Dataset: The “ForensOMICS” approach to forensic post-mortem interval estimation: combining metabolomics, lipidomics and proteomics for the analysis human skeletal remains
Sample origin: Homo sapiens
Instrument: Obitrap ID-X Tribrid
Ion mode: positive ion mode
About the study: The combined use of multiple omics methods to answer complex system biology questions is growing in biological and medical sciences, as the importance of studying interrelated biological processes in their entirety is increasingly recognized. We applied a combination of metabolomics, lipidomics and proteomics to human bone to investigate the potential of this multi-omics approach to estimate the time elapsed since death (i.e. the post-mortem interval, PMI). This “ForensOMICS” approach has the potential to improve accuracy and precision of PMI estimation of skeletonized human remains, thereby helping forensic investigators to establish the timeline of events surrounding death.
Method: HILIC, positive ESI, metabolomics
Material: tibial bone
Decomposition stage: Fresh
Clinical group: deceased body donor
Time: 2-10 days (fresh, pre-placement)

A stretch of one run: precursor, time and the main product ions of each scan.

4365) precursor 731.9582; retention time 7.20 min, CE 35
33-100%:
87.044; 89.060; 133.086
8-33%:
106.060; 110.015; 177.112; 358.024; 420.448; 510.757; 584.624

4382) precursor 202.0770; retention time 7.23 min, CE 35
33-100%:
202.077
0-8%:
55.184; 58.589; 62.542; 82.364; 97.556; 102.091; 128.106; 145.434; 147.338; 147.347; 147.356; 147.367; 147.377; 147.386; 173.463; 182.629

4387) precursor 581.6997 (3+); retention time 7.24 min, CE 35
33-100%:
173.459
8-33%:
147.239; 163.105; 167.113; 177.111; 221.138; 334.422; 355.602; 633.369; 737.985; 809.007; 825.098; 858.085; 1129.089; 1571.916; 1574.330

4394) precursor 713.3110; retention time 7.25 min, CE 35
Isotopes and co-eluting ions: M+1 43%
33-100%:
136.076
8-33%:
223.109; 312.156; 402.168; 429.216; 447.226; 457.211; 475.221; 532.242
0-8%:
89.060; 91.054; 119.049; 182.082; 197.129; 205.098; 225.124; 239.104; 489.198

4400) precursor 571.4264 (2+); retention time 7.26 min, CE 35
33-100%:
133.085; 147.352; 147.361; 173.463; 177.111; 984.234
8-33%:
134.117; 147.333; 147.342; 147.370; 147.379; 172.741; 203.950; 287.446; 309.657; 350.525; 664.048; 1057.569

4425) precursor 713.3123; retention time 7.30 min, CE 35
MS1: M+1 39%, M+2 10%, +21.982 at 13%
33-100%:
136.076
8-33%:
223.108; 429.215; 447.226; 457.210; 475.221; 532.243
0-8%:
86.096; 91.054; 182.082; 193.098; 197.129; 205.098; 225.124; 239.104; 312.156; 402.168; 489.201

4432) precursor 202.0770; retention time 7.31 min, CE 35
33-100%:
202.077
0-8%:
54.901; 59.980; 72.882; 86.096; 93.871

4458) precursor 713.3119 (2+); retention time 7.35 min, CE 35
33-100%:
136.075; 475.218; 532.239
8-33%:
133.085; 173.463; 205.095; 223.106; 239.100; 312.154; 402.164; 429.212; 447.224; 457.206; 461.448; 502.745; 588.214; 648.914; 736.969

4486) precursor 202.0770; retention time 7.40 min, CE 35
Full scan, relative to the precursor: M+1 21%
33-100%:
202.077
0-8%:
62.060; 69.057; 71.904; 86.096; 102.090; 103.086; 105.051; 108.120; 156.873; 198.132

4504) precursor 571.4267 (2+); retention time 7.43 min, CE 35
33-100%:
133.085; 147.354; 147.363; 173.461; 177.111; 511.992; 854.396
8-33%:
115.982; 121.793; 134.088; 147.337; 147.345; 147.372; 241.461; 449.594; 469.084; 576.507; 723.159

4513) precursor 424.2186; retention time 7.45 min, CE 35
33-100%:
70.065; 89.059; 134.133; 156.174; 277.257; 294.905

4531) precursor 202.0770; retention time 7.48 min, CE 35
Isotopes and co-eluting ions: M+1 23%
33-100%:
202.077
0-8%:
54.894; 66.048; 100.003; 102.091; 109.946; 124.030; 138.889

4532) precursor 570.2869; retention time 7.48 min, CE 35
33-100%:
89.059; 99.983; 133.085; 197.128; 225.124; 226.933; 282.144; 290.162; 308.808; 336.747; 353.181; 363.732; 371.227; 442.736; 480.715; 481.361; 482.069; 496.711

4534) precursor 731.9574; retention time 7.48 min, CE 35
33-100%:
89.060; 133.086
8-33%:
95.977; 117.116; 177.111; 177.869; 199.125; 251.890; 264.132; 278.161; 354.287; 369.186; 563.906; 576.616; 618.770

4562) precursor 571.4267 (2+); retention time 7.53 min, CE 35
33-100%:
133.085; 173.463; 177.111
8-33%:
142.418; 146.930; 147.753; 152.431; 187.593; 216.275; 276.396; 318.373; 347.389; 351.239; 475.367; 575.966; 761.138; 794.330; 969.344

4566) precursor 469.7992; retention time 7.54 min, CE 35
33-100%:
70.065; 89.059; 186.123; 228.097; 396.196
8-33%:
145.828

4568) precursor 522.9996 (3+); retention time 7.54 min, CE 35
33-100%:
133.085; 147.348; 147.356; 147.364; 147.373; 147.381; 173.461; 184.072; 258.901; 331.260; 671.831; 693.614; 833.284; 890.851; 1068.393; 1130.395; 1139.754; 1195.001

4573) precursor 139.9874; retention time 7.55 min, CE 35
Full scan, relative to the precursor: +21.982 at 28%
33-100%:
57.934; 116.971
8-33%:
58.065; 69.018; 74.095; 85.871; 91.974; 100.992; 113.906

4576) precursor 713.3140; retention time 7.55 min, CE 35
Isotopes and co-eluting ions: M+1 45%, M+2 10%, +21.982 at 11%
33-100%:
136.076
8-33%:
89.060; 133.086; 137.079; 205.097; 223.107; 239.103; 305.187; 319.160; 402.168; 430.219; 447.227; 448.230; 457.210; 476.224; 533.243; 577.740
0-8%:
277.167

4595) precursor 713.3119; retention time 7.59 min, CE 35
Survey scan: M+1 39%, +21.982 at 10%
33-100%:
136.076; 137.079
8-33%:
87.044; 89.060; 100.009; 116.064; 133.086; 223.107; 224.112; 239.102; 256.095; 264.313; 431.225; 458.214; 459.216; 477.224; 534.249; 547.432

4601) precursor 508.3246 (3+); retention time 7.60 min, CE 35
33-100%:
133.085; 173.458; 173.465; 184.072; 263.476; 341.462; 419.730; 491.430; 765.292; 794.559; 841.085; 1288.732; 1362.562

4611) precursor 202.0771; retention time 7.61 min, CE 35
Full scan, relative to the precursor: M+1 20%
33-100%:
202.077
0-8%:
73.799; 82.694; 85.302; 87.384; 102.091; 142.538; 153.564; 173.465

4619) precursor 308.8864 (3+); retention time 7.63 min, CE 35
33-100%:
160.132
8-33%:
147.352; 147.361; 147.370; 173.460; 257.876; 285.871; 493.066
0-8%:
142.122; 146.957; 147.341; 147.379; 163.340; 167.880; 232.421; 321.151; 355.901; 560.578

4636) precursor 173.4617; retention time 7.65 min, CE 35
33-100%:
73.887; 79.106; 86.060; 88.877

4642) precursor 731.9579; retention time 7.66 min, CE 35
33-100%:
89.060; 133.086
8-33%:
87.044; 161.010; 167.987; 177.113; 293.051; 431.763; 460.233; 647.905

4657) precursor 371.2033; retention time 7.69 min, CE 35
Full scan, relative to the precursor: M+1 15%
33-100%:
70.065; 89.059; 122.852; 340.351; 350.400; 361.695

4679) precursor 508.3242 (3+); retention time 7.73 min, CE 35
33-100%:
173.464; 184.072
8-33%:
133.085; 167.592; 173.455; 289.317; 343.973; 558.847; 660.562; 1152.735; 1441.315
0-8%:
129.306; 132.319; 133.329; 140.458; 161.136

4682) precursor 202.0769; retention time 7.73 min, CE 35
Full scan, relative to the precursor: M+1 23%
33-100%:
202.077
0-8%:
100.075; 102.091; 170.158; 178.026; 192.126

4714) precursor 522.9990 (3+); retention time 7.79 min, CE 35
33-100%:
133.085; 173.458; 268.348; 449.601; 642.882; 813.523; 898.700; 1564.012
8-33%:
167.997; 169.944; 173.935; 177.111; 188.683; 196.356; 208.276; 308.564; 375.446; 691.246

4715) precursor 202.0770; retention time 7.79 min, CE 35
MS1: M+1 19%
33-100%:
202.077
0-8%:
55.905; 66.007; 81.878; 83.072; 102.045; 102.091; 124.036; 170.216
